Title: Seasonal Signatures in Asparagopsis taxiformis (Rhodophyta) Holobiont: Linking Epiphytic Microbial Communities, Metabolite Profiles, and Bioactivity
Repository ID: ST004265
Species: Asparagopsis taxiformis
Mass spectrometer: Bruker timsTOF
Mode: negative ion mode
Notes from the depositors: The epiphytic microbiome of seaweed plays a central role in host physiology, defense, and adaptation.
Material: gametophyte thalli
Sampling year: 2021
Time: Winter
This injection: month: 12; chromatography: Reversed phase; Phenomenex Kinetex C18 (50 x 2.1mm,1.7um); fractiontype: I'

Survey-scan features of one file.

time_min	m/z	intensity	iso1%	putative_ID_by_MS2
9.22	649.4330	1.1e4	-
9.22	787.4671	1.0e4	41
9.22	869.5089	9.3e3	47
9.22	604.4624	4.4e3	-
9.26	737.4518	1.5e5	39
9.26	695.3121	1.7e4	30
9.26	921.3893	1.1e4	-
9.26	681.2961	6.5e3	-
9.29	269.2490	1.9e5	19
9.29	599.5441	4.0e3	-
9.32	763.4672	8.2e4	44
9.32	415.3069	1.2e4	-
9.32	455.2712	3.0e3	-
9.35	467.2869	3.8e4	31
9.35	813.4823	1.0e4	-
9.38	526.3452	9.2e3	72
9.38	845.3907	4.5e3	-
9.38	843.3929	3.9e3	-
9.38	307.2647	3.5e3	-
9.41	407.2657	1.2e5	30
9.41	453.2712	2.5e4	32
9.41	789.4828	1.5e4	42
9.41	691.4821	3.2e3	-
9.44	997.4209	1.3e4	50
9.44	751.4672	1.1e4	-
9.44	589.4152	1.1e4	36
9.44	596.4355	3.5e3	-
9.44	717.4728	3.2e3	-
9.47	839.4982	2.0e5	48
9.47	658.2778	3.0e4	26
9.47	672.2934	1.7e4	29
9.47	577.4144	7.2e3	41
9.47	652.2864	3.5e3	-
9.47	732.5419	3.2e3	-
9.51	873.4591	2.2e4	49
9.51	715.4584	5.9e3	51
9.54	157.1236	9.8e3	-
9.54	305.2487	5.4e3	-
9.54	297.2797	4.8e3	-
9.54	923.3943	3.6e3	52
9.57	242.1767	1.5e4	-
9.57	949.4205	1.3e4	50
9.57	720.2953	4.2e3	-
9.57	540.3611	3.7e3	51
9.60	591.4303	1.7e4	37
9.63	765.4828	9.9e5	44
9.63	603.4308	6.7e3	-
9.63	799.4314	4.1e3	47
9.69	339.3271	2.2e5	23
9.69	295.2645	9.4e4	23
9.69	791.4981	7.6e4	45
9.69	841.5122	1.5e4	52
9.69	567.3904	8.9e3	39
9.72	496.2823	8.8e3	30
9.72	223.0284	7.4e3	-
9.72	669.6215	4.5e3	50
9.76	686.3083	2.5e5	30
9.76	700.3241	1.4e5	32
9.76	516.2880	2.1e4	29
9.76	640.3030	1.8e4	29
9.76	676.2792	1.3e4	30
9.76	476.2758	9.3e3	28
9.76	556.3008	7.0e3	35
9.76	680.3171	6.8e3	31
9.76	405.0370	6.1e3	-
9.76	391.0212	6.0e3	-
9.76	666.3017	4.5e3	34
9.76	561.4209	4.3e3	-
9.76	305.0037	4.0e3	-
9.76	536.2943	3.4e3	-
9.76	345.0158	3.1e3	-
9.79	369.3010	7.4e4	25
9.79	332.2967	5.5e3	-
9.79	801.4458	3.5e3	-
9.82	658.2770	4.9e4	30
9.82	672.2924	3.3e4	32
9.82	779.4973	1.5e4	-
9.82	488.2572	5.8e3	40
9.82	612.2717	5.0e3	-
9.82	605.4443	3.4e3	-
9.82	448.2434	2.9e3	-
9.85	667.4213	9.1e3	-
9.85	365.3421	3.4e3	-
9.88	575.4345	1.0e4	-
9.91	283.2644	5.9e5	20
9.91	613.5600	1.5e4	46
9.98	479.3742	1.4e4	31
10.01	793.5136	1.7e5	45
10.04	309.2803	1.3e4	22
10.04	819.5296	8.3e3	45
10.04	949.6095	3.3e3	50
10.04	442.2652	2.9e3	-
10.07	719.4867	3.0e4	40
10.10	832.3232	4.4e3	39
10.10	452.2946	3.8e3	-
10.13	367.3583	4.1e3	-
10.13	313.0790	3.6e3	-
10.16	720.2949	8.0e3	32
10.16	328.2858	5.4e3	-
10.16	734.3093	3.2e3	-
10.20	441.2627	8.6e3	-
10.20	561.4500	5.5e3	41
10.20	465.3074	4.0e3	-
10.23	451.2930	1.3e4	-
10.23	395.3895	6.8e3	32
10.26	405.2862	1.1e4	31
10.29	389.3093	2.6e5	28
10.29	311.2958	2.6e4	-
10.29	391.0211	3.9e3	-
10.32	686.3085	1.3e5	31
10.32	700.3243	7.4e4	33
10.32	332.2957	4.0e3	-
10.32	405.0367	3.7e3	-
10.35	375.2937	1.0e5	28
10.35	676.2779	1.1e4	-
10.35	655.4230	4.4e3	54
10.35	407.3526	3.7e3	-
10.35	459.3270	3.6e3	-
10.38	683.5101	3.4e3	-
10.42	443.3532	2.8e4	32
10.42	621.4375	1.7e4	40
10.42	522.3926	1.1e4	-
10.42	607.4222	1.0e4	39
10.42	297.2805	5.2e3	-
10.45	519.3908	3.3e5	38	C28H55O8-
10.45	821.5453	7.3e3	-
10.45	351.2032	4.8e3	-
10.48	112.9857	2.2e4	-
10.48	377.2949	6.3e3	-
10.48	297.0477	3.0e3	-
10.51	668.3187	1.5e4	26
10.51	682.3335	9.2e3	36
10.51	759.5239	8.4e3	62
10.51	745.5096	5.4e3	46
10.51	735.4826	5.0e3	60
10.51	662.3270	3.1e3	-
10.51	931.4560	3.0e3	-
10.54	329.2885	1.3e5	24
10.54	126.9051	1.3e5	-
10.54	607.4582	2.1e4	38
10.54	365.2650	6.6e3	32
10.57	621.4745	1.6e4	42
10.57	182.9888	4.7e3	-
10.57	467.2324	4.4e3	44
10.57	664.4903	4.0e3	54
10.57	597.4293	3.5e3	42
10.64	326.2703	1.8e4	28
10.64	690.2833	7.1e3	35
10.64	282.2807	4.9e3	-
10.64	344.2808	4.8e3	-
10.64	734.3094	4.6e3	-
10.64	736.2883	4.3e3	-
10.64	585.3601	3.1e3	55
10.67	547.4224	1.0e4	-
10.67	746.3462	3.0e3	-
10.70	409.3112	4.9e3	-
10.70	732.2935	4.2e3	-
10.70	403.3249	4.0e3	-
10.70	357.3196	3.7e3	-
10.73	701.5941	6.9e5	52
10.73	473.3854	4.0e5	36
10.73	533.3524	7.1e4	43
10.73	587.3397	3.3e4	43
10.73	785.6695	3.2e4	64
10.73	580.3598	1.2e4	-
10.73	677.4491	1.1e4	54
10.73	705.5905	1.1e4	-
10.73	785.5417	1.0e4	46
10.73	729.6260	9.7e3	52
10.73	417.3408	9.0e3	33
10.73	549.3835	6.4e3	50
10.73	771.5269	6.2e3	47
10.73	485.2716	5.3e3	-
10.73	141.0170	4.9e3	-
10.73	419.1515	4.8e3	36
10.73	737.4706	4.7e3	60
10.73	761.4995	4.0e3	42
10.73	537.3948	4.0e3	-
10.73	443.1419	3.1e3	-
10.73	864.5216	2.9e3	49
10.76	704.2989	7.3e5	31
10.76	533.4065	3.0e5	40
10.76	509.3620	2.0e5	36
10.76	641.5732	1.5e5	50
10.76	617.4824	1.1e5	-
10.76	1175.7758	4.2e4	78
10.76	593.3738	3.8e4	43
10.76	654.3025	3.0e4	31
10.76	551.3628	2.6e4	46
10.76	653.4590	2.3e4	51
10.76	715.6094	1.2e4	-
10.76	611.3298	1.1e4	46
10.76	162.9828	8.5e3	-
10.76	769.5462	7.7e3	50
10.76	721.4994	6.4e3	52
10.76	719.5508	6.3e3	50
10.76	597.3684	6.1e3	42
10.76	569.3289	5.9e3	42
10.76	194.9061	5.6e3	-
10.76	561.4392	5.6e3	39
10.76	539.3270	4.4e3	40
10.76	845.6364	3.7e3	-
10.76	515.2818	3.7e3	-
10.76	534.3029	3.6e3	-
10.76	692.5796	3.2e3	-
10.76	481.3023	3.0e3	-
10.79	718.3146	1.7e6	30
10.79	312.2910	3.7e5	22
10.79	677.5498	3.2e5	50
10.79	694.2703	2.2e5	29
10.79	423.0274	7.4e4	10
10.79	239.0779	4.8e4	16
10.79	598.2749	2.0e4	31
10.79	747.5185	1.5e4	52
10.79	409.0117	1.4e4	11
10.79	578.2688	8.6e3	29
10.79	655.4237	6.6e3	43
10.79	638.2871	5.9e3	32
10.79	1211.7520	4.9e3	78
10.79	501.4166	4.8e3	-
10.79	723.4547	4.1e3	51
10.79	755.5282	3.4e3	55
10.82	336.3274	6.3e4	-
10.82	396.3484	1.6e4	-
10.82	773.5328	1.3e4	47
10.82	172.9581	7.6e3	-
10.82	821.6460	7.1e3	61
10.82	253.0934	5.0e3	-
10.82	232.9251	4.1e3	-
10.82	706.5856	4.0e3	-
10.86	635.4526	1.4e5	42
10.86	621.4371	1.1e5	41
10.86	611.4082	4.2e4	42
10.86	718.5957	2.0e4	43
10.86	575.4314	7.0e3	-
10.86	815.5884	5.3e3	49
10.86	654.6048	4.9e3	51
10.86	700.6092	3.6e3	-
10.86	707.5796	3.0e3	-
10.86	237.0988	2.9e3	-
10.89	484.3059	1.9e4	28
10.89	509.2615	6.7e3	48
10.89	899.4751	4.6e3	-
10.89	299.0448	4.5e3	-
10.89	548.4251	4.2e3	-
10.89	761.5744	3.6e3	65
10.89	1119.7137	3.3e3	-
10.92	306.1998	1.8e4	-
10.92	365.1644	1.8e4	32
10.92	479.3051	4.1e3	-
10.92	788.6724	3.8e3	-
10.92	801.5716	3.6e3	59
10.92	383.1748	2.9e3	-
10.95	835.5575	1.3e5	50
10.95	821.5415	8.8e4	53
10.95	811.5128	5.1e4	47
10.95	775.5364	1.0e4	55
10.95	893.4721	6.3e3	66
10.95	328.2859	4.3e3	-
10.95	466.0335	3.0e3	-
10.98	521.3918	4.2e4	-
10.98	662.3277	1.4e4	31
10.98	648.3122	1.3e4	34
10.98	668.3182	9.5e3	38
10.98	241.0744	7.2e3	-
10.98	525.3107	3.4e3	-
10.98	363.1852	3.0e3	-
11.01	915.5992	1.8e5	65
11.01	951.5757	4.0e4	61
11.01	961.6045	3.5e4	57
11.04	618.4847	5.6e4	44
11.04	311.2959	1.0e4	-
11.04	663.4880	7.0e3	-
11.04	307.1958	7.0e3	-
11.08	529.4630	8.8e4	38
11.08	305.1978	7.5e4	-
11.08	680.6200	5.2e4	50
11.08	726.6254	3.3e4	46	C43H84NO7-
11.08	579.3576	2.8e4	-
11.08	740.6407	2.7e4	50
11.08	527.4473	1.1e4	38
11.08	158.9394	6.0e3	-
11.08	221.0673	4.9e3	-
11.08	365.2187	3.3e3	-
11.11	687.5785	5.3e5	56
11.11	117.9287	7.6e4	-
11.11	449.2946	7.0e4	37
11.11	716.5973	4.5e4	52
11.11	114.9342	3.5e4	-
11.11	161.1005	1.1e4	-
11.11	337.3117	9.0e3	-
11.11	831.6748	7.6e3	64
11.11	581.3584	6.0e3	-
11.11	101.9338	4.1e3	-
11.11	759.6181	2.9e3	70
11.11	127.0015	2.9e3	-
11.13	116.9286	6.6e5	-
11.13	353.3431	1.0e5	26
11.13	798.5555	9.5e3	56
11.13	115.9208	5.7e3	-
11.13	759.5096	4.1e3	67
11.13	367.1623	3.5e3	-
11.13	380.7143	3.3e3	-
11.16	623.4531	1.8e4	36
11.16	434.3091	1.7e4	27
11.16	595.4951	6.2e3	41
11.16	553.4844	4.8e3	41
11.16	154.9476	3.6e3	-
11.18	100.9337	3.0e4	-
11.18	130.9443	1.6e4	-
11.18	364.3223	3.7e3	-
11.18	831.5848	3.5e3	57
11.18	817.5680	3.0e3	70
11.26	282.2808	5.7e4	19
11.26	676.2796	2.8e4	27
11.26	672.2738	1.4e4	29
11.26	516.2882	1.3e4	32
11.26	476.2765	6.3e3	30
11.26	326.2706	4.1e3	36
11.26	391.0215	3.6e3	-
11.26	405.0367	3.5e3	-
11.29	686.3089	2.7e5	31
11.29	700.3245	1.6e5	32
11.29	640.3028	9.1e3	34
11.29	496.2824	5.4e3	-
11.29	556.3008	3.6e3	-
11.37	579.4996	3.3e3	-
11.46	720.2958	2.9e3	-
11.47	997.6102	3.9e3	55
11.54	238.9123	1.4e4	-
11.56	236.9164	1.6e4	-
11.56	237.9161	3.1e3	-
11.59	240.9080	4.6e3	-
11.63	318.8851	9.0e3	18
11.66	174.8874	4.3e3	-
11.66	176.9494	3.6e3	-
11.66	300.8750	3.5e3	-
11.66	298.8790	3.2e3	-
11.66	322.8767	3.1e3	-
11.68	122.9695	5.3e4	-
11.68	118.9245	4.6e4	-
11.68	200.8930	3.5e4	-
11.68	100.9678	5.5e3	-
11.68	284.2600	3.9e3	-
11.68	242.9040	3.6e3	-
11.71	180.9408	8.9e3	-
11.71	216.8541	8.6e3	-
11.71	201.8930	6.2e3	-
11.71	360.8393	5.5e3	27
11.71	119.9244	5.3e3	-
11.71	511.1823	4.3e3	42
11.71	384.8388	3.9e3	-
11.71	382.8432	3.7e3	-
11.71	420.9715	3.1e3	-
11.73	277.8747	1.2e4	-
11.73	690.2834	1.1e4	-
11.75	276.8749	5.2e4	-
11.75	136.8918	4.3e4	-
11.75	135.8948	1.4e4	-
11.75	278.8714	1.4e4	-
11.75	178.9451	1.1e4	-
11.75	137.8919	4.4e3	-
11.75	436.8209	3.3e3	-
11.77	134.8947	1.2e5	-
11.77	226.8305	8.7e3	-
11.77	416.8145	4.5e3	32
11.79	132.9002	6.4e3	-
11.79	691.2867	3.1e3	-
11.81	256.8470	3.4e3	-
11.83	198.8975	1.0e4	-
11.83	196.9024	6.7e3	-
11.84	354.8537	4.1e3	-
11.88	274.8799	4.9e3	-
11.93	352.8602	6.1e3	-
11.95	286.8910	4.0e3	-
11.97	246.8984	4.9e3	-
11.97	392.8550	3.0e3	-
11.97	429.2135	2.9e3	-
12.01	240.8709	5.6e3	-
12.03	238.8703	4.0e3	-
12.03	234.8723	3.7e3	-
12.04	176.8954	5.8e3	-
12.04	162.8935	3.3e3	-
12.06	237.8714	3.7e3	-
12.16	390.8321	4.4e3	-
12.18	350.8395	4.8e3	-
12.18	546.8254	3.9e3	-
12.18	350.8702	3.0e3	-
12.19	195.9061	9.2e3	-
12.21	194.9060	5.3e4	-
12.21	312.9146	1.1e4	-
12.21	612.7975	5.5e3	-
12.21	416.8421	3.7e3	-
12.23	334.8967	2.3e4	-
12.23	400.8685	2.3e4	9
12.23	188.9395	2.3e4	-
12.23	228.9322	1.7e4	-
12.23	456.8040	4.8e3	-
12.23	141.0170	4.4e3	-
12.25	206.9501	1.3e4	-
